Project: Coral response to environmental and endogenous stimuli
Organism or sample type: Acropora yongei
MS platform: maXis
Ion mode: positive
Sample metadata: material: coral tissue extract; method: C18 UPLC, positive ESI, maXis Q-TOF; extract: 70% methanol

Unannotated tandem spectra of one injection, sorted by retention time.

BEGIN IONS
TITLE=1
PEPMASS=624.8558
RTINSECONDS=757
90.9779 105
135.0018 107
158.9595 109
181.0860 90
200.9531 228
216.9222 242
218.9257 213
226.9539 999
276.9503 103
284.9123 115
294.9460 170
328.8933 103
336.9471 117
340.3604 109
352.0054 111
352.9059 105
362.9244 119
378.9218 96
434.8988 123
453.1525 96
490.8650 105
559.3864 111
END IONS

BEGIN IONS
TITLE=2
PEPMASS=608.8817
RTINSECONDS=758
124.0448 118
129.9881 109
158.9662 138
177.0946 118
200.9543 999
200.9952 134
201.9590 132
221.1153 145
226.9543 241
237.1912 116
240.1736 123
244.9436 120
265.1796 152
265.9720 112
268.9424 109
270.9743 214
305.2202 107
336.9301 303
393.1245 132
404.9192 147
430.9380 109
607.3799 129
END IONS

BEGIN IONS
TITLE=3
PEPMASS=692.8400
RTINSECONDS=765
135.0031 304
158.9650 513
200.9535 292
216.9227 615
218.9207 483
226.9515 999
255.1807 194
268.9457 175
270.9770 178
284.9136 169
294.9367 181
296.9121 175
336.9308 301
352.8360 184
353.9221 203
376.9459 188
420.8889 203
430.9178 218
491.0201 218
546.8762 252
568.9354 163
691.1644 181
END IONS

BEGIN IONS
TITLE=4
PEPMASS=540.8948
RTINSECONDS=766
129.9892 137
134.8764 92
135.0045 107
141.0755 122
146.0663 87
150.1253 81
158.9660 122
182.0936 111
200.9525 999
201.9568 92
226.9614 81
268.9564 109
270.0476 115
277.2142 96
292.0193 83
340.9137 81
344.1586 100
356.8747 98
422.3146 105
432.3401 111
499.3473 83
525.3917 94
END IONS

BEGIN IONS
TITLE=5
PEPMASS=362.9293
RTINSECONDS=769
90.9776 287
123.0763 366
148.1171 142
149.1118 146
149.1288 291
158.9643 999
170.0785 200
177.1583 237
179.1478 237
205.1527 212
212.0567 237
222.1847 167
226.9538 241
227.9528 204
230.0622 704
232.0649 295
233.0530 212
240.0530 362
302.1813 241
305.2124 221
345.2356 262
361.2460 212
END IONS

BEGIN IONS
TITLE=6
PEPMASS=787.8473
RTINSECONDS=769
200.9551 213
226.9512 999
242.9219 269
243.9402 281
268.9321 147
294.9323 165
310.9324 358
311.9269 378
362.9200 210
365.1992 152
378.9161 241
379.9189 195
410.8579 145
446.9019 188
498.9131 241
514.2362 183
518.2832 152
530.8517 170
582.8650 177
605.8812 147
608.9221 147
736.8342 188
END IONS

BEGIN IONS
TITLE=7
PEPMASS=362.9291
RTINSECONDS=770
90.9744 286
150.1257 227
152.0865 230
158.9630 999
179.1426 145
212.0540 156
226.9539 282
228.0431 178
230.0594 312
230.0853 74
232.0576 535
233.0471 201
240.0560 498
242.0523 123
293.0527 108
346.2073 160
358.9588 104
361.2436 134
END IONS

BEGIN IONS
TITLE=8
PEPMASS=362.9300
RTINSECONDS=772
90.9808 208
105.0678 208
119.0843 170
148.1172 154
149.1264 235
150.1270 231
158.9639 999
160.9644 228
209.0795 120
214.0466 189
218.1893 204
226.9530 386
227.1304 112
230.0596 571
231.0613 177
232.0634 259
240.0577 158
242.0517 243
256.0902 189
346.2164 154
END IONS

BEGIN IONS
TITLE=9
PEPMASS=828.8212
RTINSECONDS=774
158.9608 194
184.0823 200
200.9508 184
226.7552 154
226.9509 999
284.9125 188
294.9387 335
335.2578 197
336.9258 209
352.8896 240
354.8909 172
362.9162 403
363.9220 166
404.8995 270
420.8869 329
422.8800 197
429.1732 154
430.9155 255
472.8990 218
488.8633 332
556.8500 154
683.1311 178
END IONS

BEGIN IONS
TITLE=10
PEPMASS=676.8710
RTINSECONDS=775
158.9650 178
200.9517 729
222.1143 144
226.9538 313
265.9604 258
268.9396 284
270.9744 204
297.1011 172
311.0124 149
336.9283 999
338.9280 149
384.2572 155
401.9370 146
404.9138 879
405.9157 158
472.9026 339
474.9130 149
484.0866 161
540.8959 230
541.3018 164
674.6306 149
675.2562 146
END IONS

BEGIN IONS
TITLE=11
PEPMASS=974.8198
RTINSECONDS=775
226.9515 475
228.9584 156
268.9624 163
294.9438 553
362.9251 257
362.9867 179
367.2458 185
387.1768 160
430.9212 888
431.9155 277
435.1577 179
484.9233 176
498.9060 999
514.8836 166
566.8903 469
587.1753 182
634.8829 257
725.8309 153
745.8263 163
770.8633 205
839.8710 166
971.7837 273
END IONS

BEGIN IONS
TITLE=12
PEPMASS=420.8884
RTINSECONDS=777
149.0209 115
150.1299 146
158.9751 137
181.0903 134
200.9554 203
209.0773 91
216.9206 999
217.0686 152
218.9227 97
219.8099 115
222.1856 106
226.9524 410
227.9507 158
281.0907 167
284.9107 115
294.9430 276
307.2195 134
351.1601 97
419.1991 61
419.2469 137
419.2771 349
419.3621 161
END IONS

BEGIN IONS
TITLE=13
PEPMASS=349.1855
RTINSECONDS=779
129.9823 119
134.0916 129
150.1252 119
218.0433 88
231.0653 108
240.0541 136
264.1992 88
292.1552 159
347.1554 86
347.1850 76
349.1836 999
END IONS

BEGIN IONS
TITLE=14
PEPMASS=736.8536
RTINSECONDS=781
107.9687 133
158.9652 232
200.9531 308
226.9515 999
353.2640 162
361.1590 146
362.9271 370
367.2128 167
379.9259 177
394.8837 230
404.9205 292
430.9162 211
431.9189 146
447.9093 164
462.9116 211
465.8855 159
472.9004 227
472.9312 141
533.1853 136
540.9011 190
634.8510 143
691.3802 167
END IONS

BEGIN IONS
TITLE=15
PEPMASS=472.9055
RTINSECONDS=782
107.9705 267
119.0327 201
129.9922 296
135.0034 177
148.1129 214
158.9615 127
198.9783 148
200.9532 999
239.2316 304
263.0683 280
269.0737 243
301.0836 189
320.7891 74
364.9538 152
425.3132 173
428.2405 144
437.3613 74
442.3783 144
471.3276 210
471.3662 173
END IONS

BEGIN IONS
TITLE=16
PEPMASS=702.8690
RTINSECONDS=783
132.9833 35
158.9665 99
200.9541 75
216.9313 56
226.9519 999
227.9551 40
294.9400 215
295.9538 36
302.0724 40
303.8980 39
311.3291 33
361.8472 36
362.9277 300
363.9551 36
393.2871 34
410.8443 34
430.9152 131
488.8459 46
500.9232 39
502.8715 35
569.5026 39
656.3049 36
END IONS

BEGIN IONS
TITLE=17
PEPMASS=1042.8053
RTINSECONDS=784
207.0769 184
226.9533 999
233.8998 265
294.9398 180
362.9304 224
381.1707 200
430.9184 506
431.9450 245
498.9003 231
499.9144 204
566.8983 415
568.8830 190
634.8643 401
634.8953 544
684.8174 173
685.4164 173
702.8763 224
703.9319 194
723.2293 190
770.8571 370
838.8271 177
906.8074 180
END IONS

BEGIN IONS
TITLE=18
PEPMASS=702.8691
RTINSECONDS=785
158.9625 150
226.9527 999
227.9547 49
294.9398 89
362.9279 236
430.9139 111
END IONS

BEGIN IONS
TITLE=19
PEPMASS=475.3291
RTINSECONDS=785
135.0058 32
140.9644 20
158.9674 29
175.9587 44
179.0689 37
200.9507 124
201.9631 36
202.9527 49
252.8755 48
360.3494 25
374.0625 31
384.2656 15
390.7295 13
407.1493 36
423.0673 25
469.5645 27
470.7080 18
472.3372 27
473.1723 18
473.3585 23
475.3280 999
END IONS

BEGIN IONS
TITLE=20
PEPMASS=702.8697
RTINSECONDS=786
158.9614 81
226.9505 999
227.9520 93
228.9623 31
294.9332 101
362.9266 247
430.9116 78
431.9122 42
432.9154 31
END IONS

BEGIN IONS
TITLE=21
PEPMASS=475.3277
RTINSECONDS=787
135.0072 26
136.0103 26
174.9610 31
200.9512 84
202.9889 19
216.0453 27
226.9498 24
242.9164 23
270.9688 23
321.8645 15
325.1576 15
331.2253 13
351.7589 11
401.4842 16
468.3933 15
470.4242 12
472.0356 11
473.1769 22
473.2990 15
473.3336 16
473.4289 28
475.3242 999
END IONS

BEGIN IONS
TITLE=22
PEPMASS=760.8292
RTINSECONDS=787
158.9624 273
200.9519 141
215.0256 107
216.9208 326
218.9145 167
226.9497 999
250.1657 111
294.9358 179
295.9447 99
352.8975 324
353.9233 98
357.7562 96
362.9214 217
395.1689 96
404.9143 103
420.8855 189
421.8961 124
430.9134 250
462.8683 131
472.9034 107
488.8708 167
608.8852 200
END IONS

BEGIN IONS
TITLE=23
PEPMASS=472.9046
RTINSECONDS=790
90.9750 116
106.9507 90
116.0888 103
135.0050 92
158.8176 92
158.9647 184
173.0813 116
174.9537 139
200.9518 999
205.8686 116
209.0561 94
214.0201 92
226.9431 123
250.9975 123
272.1265 130
294.9460 96
318.1620 92
338.6553 105
349.6979 125
350.8675 123
439.2711 96
471.1497 105
END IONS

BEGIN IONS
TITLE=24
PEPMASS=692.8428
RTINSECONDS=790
158.9666 188
200.9514 382
216.9227 462
218.9186 308
221.1415 216
226.9504 999
228.9538 210
282.8915 225
285.9347 160
286.9164 191
294.9460 314
326.9113 176
336.9291 200
352.8964 382
362.9452 191
420.8717 225
430.9232 200
449.8365 216
472.8971 358
488.8731 163
552.8242 185
560.8310 228
END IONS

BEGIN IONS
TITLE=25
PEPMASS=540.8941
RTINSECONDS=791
158.9688 62
174.9476 54
200.9531 999
201.9573 98
203.1655 54
226.9520 118
242.9389 76
243.9357 70
288.9216 63
297.1761 58
310.9244 149
322.8733 63
324.9040 49
334.8802 52
337.0287 55
342.8923 50
354.8612 60
355.1312 53
372.9651 64
390.8817 59
471.2679 58
475.3421 100
END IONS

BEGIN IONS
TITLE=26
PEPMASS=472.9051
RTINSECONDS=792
146.9787 237
158.9638 179
197.9319 300
200.9496 999
220.9261 179
226.9520 264
247.9523 166
252.8808 211
280.8899 242
304.9035 193
306.9119 197
314.8596 237
324.9038 215
336.8709 188
342.8994 206
376.9533 197
406.2166 251
460.2598 202
469.2091 161
470.2227 229
470.7968 170
471.3325 175
END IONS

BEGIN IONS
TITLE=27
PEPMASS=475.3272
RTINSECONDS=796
188.9231 118
214.8394 110
214.9123 101
233.0775 135
249.0281 151
256.9126 94
262.9252 82
272.8892 79
292.8790 106
310.8851 72
327.1711 86
335.1602 96
336.8884 115
339.8399 91
384.2209 82
402.8619 106
423.8353 118
433.2696 144
464.3502 74
468.9415 82
469.3941 84
475.3268 999
END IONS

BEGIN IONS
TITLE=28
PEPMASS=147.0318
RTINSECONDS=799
103.0538 155
104.0066 171
104.0481 153
104.9575 124
106.0028 105
106.0614 166
106.1106 42
116.9847 108
118.9669 127
120.0743 45
121.9681 92
123.9719 108
124.0135 548
131.0592 145
131.9646 195
132.0682 298
134.0937 348
135.1034 999
141.9908 103
END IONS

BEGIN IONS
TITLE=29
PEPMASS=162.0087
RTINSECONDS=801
97.9901 194
98.9677 184
100.9295 173
101.9497 173
116.9267 153
116.9697 190
118.9257 197
120.9553 166
121.0860 187
130.0474 238
134.0949 350
134.9380 200
135.1040 999
136.9290 180
140.0365 146
140.9565 180
145.0809 228
146.0844 469
147.0822 139
148.0879 139
148.1138 411
150.9597 187
END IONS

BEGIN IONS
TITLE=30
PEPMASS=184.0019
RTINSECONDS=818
96.9686 128
97.9687 136
98.9362 130
98.9620 223
101.9503 999
102.9410 147
103.9530 133
116.9697 155
117.0733 130
117.9600 125
118.9418 149
119.9766 182
120.9551 133
127.8939 152
128.9335 138
132.0046 160
154.9029 149
160.9823 155
162.0040 258
165.0298 171
170.0892 174
178.9298 141
END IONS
